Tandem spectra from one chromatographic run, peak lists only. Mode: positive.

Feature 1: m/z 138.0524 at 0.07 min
138.0544[100.0] 81.9377[34.3] 96.0792[33.4] 94.0641[6.6] 80.9962[6.2] 93.9727[4.9] 82.0633[4.2] 72.9370[3.7] 96.9236[3.2] 110.0589[3.2] 81.0540[3.1] 93.0694[3.1] 78.9492[3.0] 83.9357[2.7] 74.0974[2.6] 120.9526[2.5] 71.0576[2.3] 92.0533[2.2] 108.9623[1.9] 65.0437[1.8] 78.0301[1.7] 53.0012[1.4] 55.9377[1.4] 96.9352[1.3] 112.0812[1.3] 56.9626[1.2] 97.0836[1.1] 56.0484[0.8] 95.0670[0.7] 82.9391[0.7]

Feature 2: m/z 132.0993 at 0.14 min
58.0647[100.0] 51.0217[16.1] 77.0393[13.0] 59.0726[6.1] 64.0292[3.9] 90.9062[3.6] 60.0821[2.9]

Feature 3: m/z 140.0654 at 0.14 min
96.0788[100.0] 96.9270[31.2] 140.0659[20.8] 51.9392[20.0] 97.0775[16.7] 112.9179[14.0] 68.0465[13.8] 52.9989[12.0] 89.0367[11.5] 71.0525[11.0] 55.9354[10.6] 84.0795[9.9] 83.9303[9.5] 86.9802[6.8] 114.9866[6.8] 67.0518[6.3] 81.0569[5.8] 127.0299[5.2] 56.9407[3.5]

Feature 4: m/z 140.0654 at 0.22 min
96.0781[100.0] 81.0531[45.7] 52.9983[35.1] 72.0782[30.2] 138.0422[23.7] 123.0595[21.7] 122.9402[14.4] 70.9387[14.0] 112.8765[8.8] 97.9228[8.1] 122.9630[5.0]

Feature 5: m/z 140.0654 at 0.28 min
140.0675[100.0] 96.0781[69.8] 52.9985[43.7] 80.9939[10.3] 81.0522[6.0] 98.0876[5.8] 97.0797[5.0] 85.0752[4.7] 124.0735[3.8] 122.9402[3.7] 84.0807[2.4] 97.1103[1.7] 96.9230[1.6]

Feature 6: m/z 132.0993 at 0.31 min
132.1019[100.0] 107.0467[10.3] 58.0634[5.9] 74.0347[4.6] 59.0711[2.6] 60.0785[2.4] 77.9442[2.1] 104.9141[1.4] 73.0300[1.3]

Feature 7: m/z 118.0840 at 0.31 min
118.0851[100.0] 59.0712[20.3] 58.0628[9.6] 94.0415[6.9] 91.9324[4.6] 62.9283[3.7] 100.9367[3.6] 91.0548[3.5] 93.0678[3.1] 92.0530[3.0] 90.8990[1.7]

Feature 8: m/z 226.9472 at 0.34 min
90.9758[100.0] 119.0125[14.3] 62.9813[14.1] 135.0004[11.9] 143.0028[9.9] 200.1286[9.6] 158.9628[7.8] 192.0917[6.2] 122.9859[5.5] 131.0008[5.4] 161.0103[4.5] 158.9969[4.3] 209.0363[3.4] 91.0865[2.6]

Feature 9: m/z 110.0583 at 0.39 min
80.0341[100.0] 67.0266[78.0] 53.0266[51.9] 53.9827[50.0] 95.0199[41.8] 94.0115[39.4] 65.0232[27.5] 55.0036[18.0] 66.0181[15.9] 63.0062[15.8] 78.0158[15.1] 55.0254[13.4] 76.0014[13.3] 54.0190[12.9] 108.0258[10.2] 56.0378[9.1] 81.0281[8.9] 68.0089[6.9] 52.0051[4.0] 55.0404[3.4] 67.0003[3.2] 51.0075[2.9]

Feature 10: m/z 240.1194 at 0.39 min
110.0418[100.0] 124.0569[66.4] 225.0812[40.8] 57.0183[29.0] 207.0879[20.9] 169.0035[19.9] 216.0452[17.5] 164.9636[15.1] 224.0773[14.7] 174.0300[14.4] 224.1191[13.9] 210.0891[12.1] 162.0767[9.8] 154.0298[9.7] 224.2538[6.3]

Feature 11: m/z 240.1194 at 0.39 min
124.0566[100.0] 110.0425[38.5] 69.0202[20.1] 53.0257[13.3] 150.0658[11.5] 113.0440[8.3] 108.0252[7.5] 164.0502[7.2] 210.0785[6.9] 125.0621[6.8] 83.0334[6.5] 122.0476[6.2] 72.0385[6.1] 139.0994[6.0] 113.0587[5.8] 99.0275[5.7] 126.0717[4.9] 209.1188[4.8] 111.0349[4.5] 224.0726[4.4] 57.0212[4.2] 89.1204[3.7] 156.0804[3.7] 86.0483[3.4] 85.0237[3.2] 131.0536[3.0] 55.0072[2.9] 84.0605[2.7] 208.0693[2.5] 169.9707[2.4] 222.0893[2.3] 136.0571[2.2]

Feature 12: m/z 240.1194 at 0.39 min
109.0348[100.0] 124.0578[93.4] 110.0420[84.0] 71.0326[54.0] 112.0579[42.9] 82.0498[39.5] 69.0200[28.2] 167.0168[25.3] 94.0482[21.0] 210.1263[20.6] 55.0049[20.0] 164.0498[19.6] 67.0387[18.5] 122.0436[18.5] 134.0763[16.5] 81.0434[15.3] 56.0403[14.1] 112.0168[13.7] 123.0517[13.5] 213.0518[13.0] 152.0929[12.7] 75.0041[11.7] 138.1059[11.1] 80.0328[10.5] 117.0340[10.0] 84.0669[10.0] 150.0195[9.9] 147.0400[9.9] 81.0538[9.5] 79.0398[9.3] 121.0661[9.1] 82.0303[8.6] 92.0305[8.3] 195.0769[8.1] 57.0153[7.7] 122.0771[7.5]

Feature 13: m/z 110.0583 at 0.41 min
80.0420[100.0] 65.0299[82.1] 66.0242[73.2] 67.0330[60.4] 81.0267[45.3] 53.0295[42.9] 94.0198[39.7] 66.0025[27.6] 55.0470[24.7] 55.0111[21.0] 56.0393[20.9] 93.0558[12.9] 55.0316[7.5]

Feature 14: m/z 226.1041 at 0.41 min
110.0525[100.0] 111.0570[18.9] 53.0306[18.1] 138.0845[15.6] 212.0666[13.3] 208.9911[13.0] 71.0039[11.5] 112.0646[10.8] 166.0175[10.7] 156.0573[9.8] 210.1027[9.0] 184.0873[8.2] 136.0637[8.0] 200.1170[4.2] 184.1299[3.8] 111.0344[3.0] 190.0751[2.6]

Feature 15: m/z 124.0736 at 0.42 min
81.0488[100.0] 70.0571[65.8] 80.0407[51.6] 55.0465[37.4] 109.0434[35.0] 110.0138[24.9] 94.0558[23.5] 54.0258[22.5] 82.0560[22.0] 79.0473[18.7] 96.0751[18.2] 82.0426[17.1] 56.0424[16.7] 97.0271[15.0] 68.0058[14.9] 53.0308[14.6] 98.0516[13.7] 68.0373[13.5] 84.0375[13.3] 96.0352[11.2] 110.0726[10.9] 108.0315[10.8] 69.0265[10.5] 83.0516[10.0] 84.0141[9.7] 95.0623[9.7] 85.0324[9.5] 78.0258[8.7] 106.0539[8.5] 72.0701[7.8] 66.0366[7.7] 68.9340[6.6] 63.0152[6.2] 97.0428[6.1] 104.0360[5.9] 94.9740[5.4]

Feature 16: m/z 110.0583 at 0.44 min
80.0420[100.0] 53.0297[62.3] 55.9253[56.1] 66.0264[48.9] 67.0318[37.7] 52.0129[33.5] 94.0190[32.5] 68.0405[29.9] 65.0292[27.2] 95.0261[18.8] 54.0342[17.4] 108.0355[14.8] 52.0223[14.3] 67.0070[9.1] 57.9287[7.9] 92.0412[7.0] 91.0355[4.8] 69.0231[4.2] 53.9898[2.3]

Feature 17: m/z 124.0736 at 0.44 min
81.0490[100.0] 109.0423[51.5] 80.0422[30.4] 108.0350[28.0] 96.0700[23.9] 53.0314[23.7] 68.0465[18.5] 94.0559[17.6] 106.0530[16.2] 84.0710[14.3] 69.0488[13.0] 55.9278[12.5] 79.0442[12.3] 57.9236[11.9] 56.0424[10.8] 72.0707[10.7] 110.0469[10.2] 95.0519[8.7] 78.0218[7.4] 54.0310[7.0] 82.0187[6.9] 108.0627[6.8] 97.0388[6.2] 77.0300[6.1] 91.0448[5.9] 80.0034[5.7] 70.0670[5.7] 81.0236[4.9] 55.0469[3.3] 96.0007[3.0] 84.0138[2.5] 96.0346[2.2] 82.0508[2.0]

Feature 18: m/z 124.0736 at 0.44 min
80.0412[100.0] 81.0468[37.1] 53.0301[34.6] 77.0302[19.4] 65.0297[15.9] 94.0570[13.5] 70.0573[9.7] 95.0622[9.3] 54.0248[8.0] 51.0164[7.0] 58.0193[6.9] 55.0449[6.9] 68.0046[6.2] 55.9253[5.6] 63.0147[5.4] 67.0100[4.2] 68.0357[4.0] 95.0477[4.0] 93.0502[3.8] 52.0192[3.4] 96.0332[3.3] 78.0357[2.8] 56.0390[2.5] 83.0404[2.4] 57.9287[2.1]

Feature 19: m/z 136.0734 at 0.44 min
55.0209[100.0] 94.0579[63.9] 95.0530[61.1] 81.0362[48.5] 80.0411[41.8] 67.0444[39.9] 65.0312[34.9] 52.0231[32.3] 55.9287[27.9] 80.0494[27.1] 54.0309[24.8] 55.0087[24.3] 123.0573[23.7] 77.0316[23.5] 117.0495[23.0] 56.0415[22.6] 82.0409[22.5] 78.0376[22.3] 68.0438[22.3] 102.0250[21.6] 82.0493[19.9] 66.0398[19.8] 110.0455[18.8] 106.0529[18.1] 120.0344[17.1] 53.0323[16.5] 79.0442[16.4] 67.0203[14.8] 108.0553[14.1] 92.0147[14.0] 108.0379[12.8] 93.0480[12.5] 77.0160[11.9] 94.0324[9.7] 96.0688[9.5] 122.0545[9.4]

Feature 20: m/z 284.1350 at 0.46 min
284.1389[100.0] 153.1012[2.3] 254.1259[1.7] 231.0257[1.6] 111.0647[1.3] 198.9632[1.3] 170.9765[1.3] 123.0898[1.3] 166.0585[1.2] 110.0794[1.2] 118.0635[1.0] 135.0878[1.0] 267.1076[0.9] 110.0622[0.8] 258.9841[0.8] 259.0116[0.7] 129.9807[0.7] 227.0768[0.6]

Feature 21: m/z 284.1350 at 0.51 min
109.0650[100.0] 120.0718[27.9] 148.0630[22.1] 118.0533[20.6] 110.0670[18.2] 82.0576[17.7] 143.0567[12.5] 146.0475[12.1] 123.0912[11.4] 135.0773[10.1] 67.0341[9.8] 123.0799[9.2] 124.0666[8.7] 244.1049[8.4] 104.0384[8.3] 121.0650[7.8] 177.0589[7.3] 176.0556[6.6] 130.0513[6.1] 268.1387[6.1] 116.0382[6.0] 110.0946[5.8] 171.0603[5.5] 132.0352[5.3] 135.0892[5.2] 93.0442[5.2] 176.0690[5.1] 106.0517[5.1] 80.0380[4.9] 84.0668[4.8] 168.1292[4.8] 123.0030[4.8] 215.1025[4.6] 124.0806[4.6] 198.0788[4.4] 123.9549[4.4]

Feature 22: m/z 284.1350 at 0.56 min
109.0574[100.0] 118.0459[45.8] 120.0620[42.4] 130.0456[40.2] 123.0703[23.2] 110.0564[20.9] 96.0462[15.0] 121.0599[14.8] 148.0541[14.1] 133.0345[13.7] 146.0376[13.3] 176.0508[12.7] 143.0490[12.1] 103.0319[11.6] 149.0536[11.0] 68.0303[10.7] 82.0351[10.0] 83.0448[10.0] 254.1047[9.9] 98.0591[9.7] 132.0232[9.2] 91.0383[8.6] 67.0260[8.4] 225.0761[8.3] 177.0522[7.7] 149.0907[7.4] 240.0910[7.3] 128.0244[7.2] 153.0827[7.1] 183.0654[6.8] 109.0331[6.8] 82.0470[6.6] 160.0826[6.2] 124.0760[5.7] 77.0258[5.6] 117.0390[5.6]

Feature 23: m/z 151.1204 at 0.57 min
77.0214[100.0] 67.0382[32.6] 110.0619[30.6] 107.0519[28.3] 51.0086[25.8] 121.0572[24.9] 80.0313[21.9] 53.0235[21.4] 136.0798[21.2] 95.0425[19.3] 68.0329[18.5] 82.0457[18.0] 109.0687[18.0] 65.0216[17.9] 78.0261[16.6] 109.0559[15.5] 93.0296[15.1] 55.0234[14.9] 56.0336[13.3] 94.0442[13.2] 98.0415[13.0] 104.0296[12.1] 55.0135[11.7] 79.0350[10.3] 69.0387[9.5] 108.0460[9.4] 54.0200[9.3] 96.0455[7.9] 82.0315[7.6] 70.0489[7.5] 123.0435[7.3] 81.0286[7.3] 93.0432[7.3] 81.0175[7.1] 123.0757[6.8] 94.0316[6.1]

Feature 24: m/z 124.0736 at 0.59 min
80.0382[100.0] 53.0292[36.0] 94.0551[16.0] 96.0325[15.6] 78.0287[14.7] 67.0427[12.1] 70.0191[9.9] 81.0453[9.1] 81.0364[8.6] 68.0031[8.5] 68.0104[7.7] 65.0290[6.5] 51.0157[6.3] 54.0304[6.0] 68.0359[5.5] 109.0412[5.1] 108.0316[4.4] 52.0161[4.2] 97.0345[3.9] 69.0225[2.8] 55.0063[2.6] 95.0488[2.6] 110.0406[2.1]

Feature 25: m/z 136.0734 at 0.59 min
94.0536[100.0] 80.0386[52.5] 65.0286[45.8] 53.0287[39.0] 123.0553[26.9] 122.0485[26.1] 54.0245[24.9] 93.0462[24.5] 67.0436[23.3] 51.0128[16.0] 81.0214[14.8] 66.0349[13.6] 81.0310[12.9] 108.0319[12.6] 78.0234[12.0] 67.0327[10.1] 78.0337[9.9] 82.0374[9.5] 106.0397[8.9] 106.0525[8.6] 134.0445[7.9] 95.0518[7.8] 68.9540[7.3] 55.0284[7.0] 55.9238[6.8] 56.9520[6.4] 68.0419[5.9] 82.0528[5.8] 96.0330[5.3] 65.0037[5.1] 55.0467[4.9] 67.0078[4.6] 95.0625[3.8] 108.0565[3.8] 69.0466[3.6] 117.0464[3.6]

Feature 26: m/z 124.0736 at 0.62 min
80.0404[100.0] 53.0309[19.4] 51.0153[13.7] 77.0283[11.2] 94.0548[9.9] 81.0475[9.7] 54.0255[7.9] 97.0366[5.0] 96.0344[4.9] 108.0364[3.8] 109.0456[3.4] 57.0458[3.3] 68.0071[3.2] 67.0444[3.1] 64.0221[3.1] 70.9870[2.8] 110.0489[2.7] 67.0094[2.6] 67.0322[2.2] 95.0642[2.1]

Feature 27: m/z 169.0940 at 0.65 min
70.0632[100.0] 72.0431[14.6] 169.0943[11.7] 139.0440[7.2] 141.0999[4.8] 86.0963[4.4] 106.0637[3.7] 71.0666[3.2] 110.0609[3.0] 56.0508[2.8] 115.0561[2.8] 98.0625[2.8] 107.0694[2.4] 109.0724[2.3] 80.0453[2.3] 116.0304[2.3] 128.0638[2.2] 110.0768[2.2] 69.0401[2.2] 84.0820[2.1] 99.0254[2.1] 96.0799[2.1] 97.0617[2.0]

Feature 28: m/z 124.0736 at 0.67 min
109.0283[100.0] 80.0279[30.5] 110.0341[16.4] 81.0366[12.6] 70.0456[10.8] 97.0533[10.4] 55.0366[10.1] 108.0202[7.5] 56.0312[6.7] 97.0268[6.4] 96.0184[5.3] 53.0199[5.2] 71.0485[5.0] 106.0423[4.6] 57.0493[4.6] 67.0321[4.4] 67.0201[4.1] 111.0308[3.6] 78.9955[3.4] 81.0101[3.3] 122.0328[3.1] 68.0289[2.8] 71.0382[2.7] 107.0356[2.3] 105.0259[2.3] 109.0570[2.2] 78.0134[2.2] 96.9901[2.1]

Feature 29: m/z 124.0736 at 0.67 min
80.0288[100.0] 53.0194[21.6] 81.0345[21.2] 56.0308[8.8] 96.0237[8.0] 109.0285[6.7] 68.0263[4.1] 51.0066[4.0] 70.0056[3.6] 66.0247[2.9] 57.9142[2.7] 78.0104[2.1]

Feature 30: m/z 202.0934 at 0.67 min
175.0610[100.0] 84.0221[88.4] 157.0475[78.2] 145.0147[75.8] 139.0487[48.7] 95.0271[48.5] 160.0595[42.3] 184.0583[42.0] 119.0110[40.8] 175.0378[39.5] 129.0834[36.4] 159.0490[35.6] 147.0626[35.5] 159.0320[31.2] 136.0105[28.6] 175.0967[26.1] 177.0609[24.8] 174.0724[24.7] 147.9604[23.8] 134.0338[22.4] 186.0223[22.3] 186.0617[21.1] 171.0388[19.9] 159.0767[19.4] 188.0388[19.0] 122.0703[18.7] 131.0196[18.1] 121.0420[17.3] 87.0737[16.2] 138.0692[16.0] 133.0496[14.5] 117.0222[14.5] 172.8393[13.7] 145.0349[13.2]

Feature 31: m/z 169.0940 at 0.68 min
70.0418[100.0] 113.0444[44.0] 126.0646[40.7] 114.9086[40.4] 57.0521[38.3] 98.0718[38.2] 152.0814[30.6] 129.0484[28.5] 113.0874[27.2] 139.0264[27.1] 55.0373[25.0] 124.0838[23.6] 85.0179[23.3] 141.1138[22.4] 86.0765[22.0] 98.0373[20.8] 88.0543[20.3] 101.0458[19.2] 143.0930[18.5] 128.0469[17.9] 134.0301[17.8] 56.0299[17.1] 58.0451[15.5] 109.0484[15.5] 73.0613[15.1] 95.0415[15.1] 108.0589[14.9] 100.0514[14.8] 140.0305[14.5] 83.9531[14.4] 113.0082[14.1] 114.0720[13.1] 116.0266[12.6] 107.0556[11.9] 152.0247[11.9] 117.0420[11.9]

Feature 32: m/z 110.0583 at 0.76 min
82.0451[100.0] 56.0321[66.9] 67.0365[44.5] 66.9995[41.8] 67.0230[34.1] 65.0198[30.8] 68.0299[26.9] 81.9174[22.6] 58.0466[18.3] 69.0294[17.3] 86.0761[17.2] 68.0392[14.3] 58.0114[14.2] 66.0132[13.7] 56.9263[13.4] 95.0423[13.3] 96.0577[13.1] 53.0210[12.4] 55.9188[11.7] 83.0504[11.2] 69.0133[10.8] 77.0189[10.1] 85.0225[10.0] 55.0125[9.8] 70.0079[8.3] 57.0260[8.2] 82.9611[7.8] 80.0347[6.7] 54.9843[6.6] 96.0272[6.5] 54.0164[6.4] 93.0328[6.4] 55.0440[5.8] 82.9167[5.7] 94.0453[5.5] 81.0412[5.2]

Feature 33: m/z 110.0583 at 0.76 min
55.9169[100.0] 80.0312[55.6] 67.0250[45.8] 54.0163[33.3] 94.9936[29.5] 77.0177[26.6] 53.9909[20.8] 95.0407[17.4] 68.0356[16.3] 52.0093[15.8] 53.9781[14.3] 56.9236[14.1] 68.0057[13.7] 96.0198[13.1] 83.0394[10.6] 79.0226[9.3] 67.0000[8.2] 70.0136[7.8] 52.9843[6.0]

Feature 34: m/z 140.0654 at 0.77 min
85.0190[100.0] 69.0511[93.2] 96.0592[92.6] 57.0524[51.4] 84.0607[39.1] 98.0309[27.7] 81.0391[27.2] 54.0150[26.2] 56.9235[25.9] 52.9828[22.9] 98.0812[16.9] 94.0423[15.6] 117.0359[15.0] 55.0366[15.0] 86.0774[14.0] 56.0303[12.8] 115.0286[12.2] 97.0580[11.9] 58.0498[11.8] 84.9920[11.3] 55.9160[10.5] 112.0554[10.0] 79.0336[9.6] 53.9868[9.5] 72.0625[8.9] 95.0648[8.9] 95.0302[8.8] 111.9998[8.5] 57.0271[8.1] 73.0205[7.5] 122.0365[7.4] 66.0245[6.9] 68.0352[6.7] 53.0221[6.4] 58.9768[5.6] 70.0535[5.4]

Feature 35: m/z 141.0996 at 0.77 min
96.0592[100.0] 85.0196[80.2] 117.0470[70.0] 69.0527[67.0] 57.0520[65.0] 69.0137[53.0] 79.0346[46.9] 58.0480[42.6] 70.0484[41.4] 97.0580[40.1] 115.0290[40.0] 126.9861[39.7] 90.0127[38.0] 82.0439[37.4] 86.0753[34.2] 54.9985[34.0] 90.0246[33.0] 56.0299[32.7] 98.0278[28.4] 118.0196[27.6] 97.9142[27.4] 84.0607[27.1] 81.0526[26.7] 64.9694[23.8] 71.0417[23.7] 96.0259[23.6] 53.0199[22.9] 87.0771[19.7] 91.0055[19.3] 77.0206[17.6] 117.0190[17.6] 120.9938[16.6] 123.0457[15.8] 128.0398[15.6] 113.0875[15.4] 56.9224[13.7]

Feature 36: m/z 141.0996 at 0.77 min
91.0345[100.0] 77.0179[97.7] 115.0327[61.5] 127.0300[53.6] 91.0066[52.2] 89.0205[41.3] 98.0266[40.5] 70.9778[40.5] 117.0387[37.3] 73.9982[36.8] 85.0204[36.5] 69.0165[34.6] 70.0133[32.5] 56.0338[30.2] 63.0039[29.8] 64.0024[28.9] 118.0157[26.7] 55.0359[25.4] 51.0063[24.1] 57.0401[23.7] 103.0330[23.4] 71.9803[22.2] 128.0283[21.9] 53.0215[17.0] 55.9158[17.0] 58.0482[16.1] 102.0290[14.0] 58.0115[13.7] 90.0256[13.2] 113.0168[13.1] 68.0685[6.5] 84.0255[2.8]

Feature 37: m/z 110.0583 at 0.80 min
55.9209[100.0] 67.0269[98.7] 53.0250[63.9] 67.0047[53.6] 80.0349[46.7] 54.0207[36.8] 65.0239[36.7] 68.0349[36.2] 56.0362[34.7] 94.0535[30.8] 51.0093[30.4] 78.0174[21.8] 63.0110[19.2] 79.0260[17.4] 53.9844[17.2] 92.0350[15.2] 52.9893[11.8] 82.0478[11.6] 67.9698[6.0] 72.9232[4.2]

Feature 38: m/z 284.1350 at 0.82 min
109.0602[100.0] 118.0460[49.6] 120.0636[47.4] 130.0483[24.5] 68.0348[21.9] 82.0494[21.7] 95.0423[18.5] 110.0602[14.3] 170.0370[13.4] 148.0558[13.4] 123.0734[13.4] 97.0579[12.0] 133.0401[10.7] 81.0262[10.6] 121.0622[9.7] 132.0251[8.6] 133.0602[7.8] 105.0154[7.6] 146.0390[7.6] 238.0824[7.6] 152.0754[7.3] 236.0963[7.2] 54.0187[7.1] 81.9411[6.8] 136.0731[6.8] 227.0690[6.6] 103.0322[6.6] 94.0315[6.2] 91.0465[6.1] 56.0326[5.7] 185.0906[5.4] 96.0605[5.2] 83.0476[5.0] 117.0371[4.8] 108.0525[4.6] 197.0559[4.4]

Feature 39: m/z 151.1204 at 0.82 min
109.0598[100.0] 133.0064[99.3] 124.0588[94.3] 106.0474[89.4] 110.9351[82.9] 95.0676[78.9] 80.0347[69.6] 122.0424[62.3] 135.0491[60.9] 134.0771[59.9] 107.0305[59.4] 54.0175[57.7] 121.0585[57.5] 111.0807[51.8] 108.0585[47.9] 149.0839[46.6] 68.9669[46.4] 80.9263[44.2] 134.0382[43.8] 96.0619[43.6] 109.0330[34.2] 95.0398[32.5] 79.0355[31.4] 126.0708[31.1] 94.0078[30.3] 135.0782[30.1] 123.0492[27.8] 111.0479[27.5] 108.9770[22.2] 118.0417[21.2] 82.0443[18.8] 123.0759[18.7] 94.9690[16.5] 95.0167[15.6] 97.0698[13.6]

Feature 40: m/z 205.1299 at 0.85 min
180.0870[100.0] 188.0557[48.8] 162.0782[36.2] 189.1195[30.2] 132.0639[30.1] 146.0765[25.1] 192.0946[25.0] 147.0389[24.9] 166.0693[23.4] 77.0249[23.3] 123.0351[23.3] 152.0905[23.2] 143.0317[22.2] 177.9810[21.0] 133.0540[19.8] 189.0550[19.6] 164.0590[18.2] 117.0446[17.7] 178.0774[17.7] 161.0538[17.4] 135.0523[16.8] 180.0486[16.5] 160.0592[15.6] 144.1913[15.2] 112.0320[14.2] 146.0414[13.7] 190.0671[13.5] 163.0563[10.3] 136.0582[8.9] 187.0740[7.9] 150.0446[7.7] 96.0386[6.6] 180.9637[6.3]

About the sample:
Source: Antarctic bacteria
Acquired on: Agilent QTOF
Study: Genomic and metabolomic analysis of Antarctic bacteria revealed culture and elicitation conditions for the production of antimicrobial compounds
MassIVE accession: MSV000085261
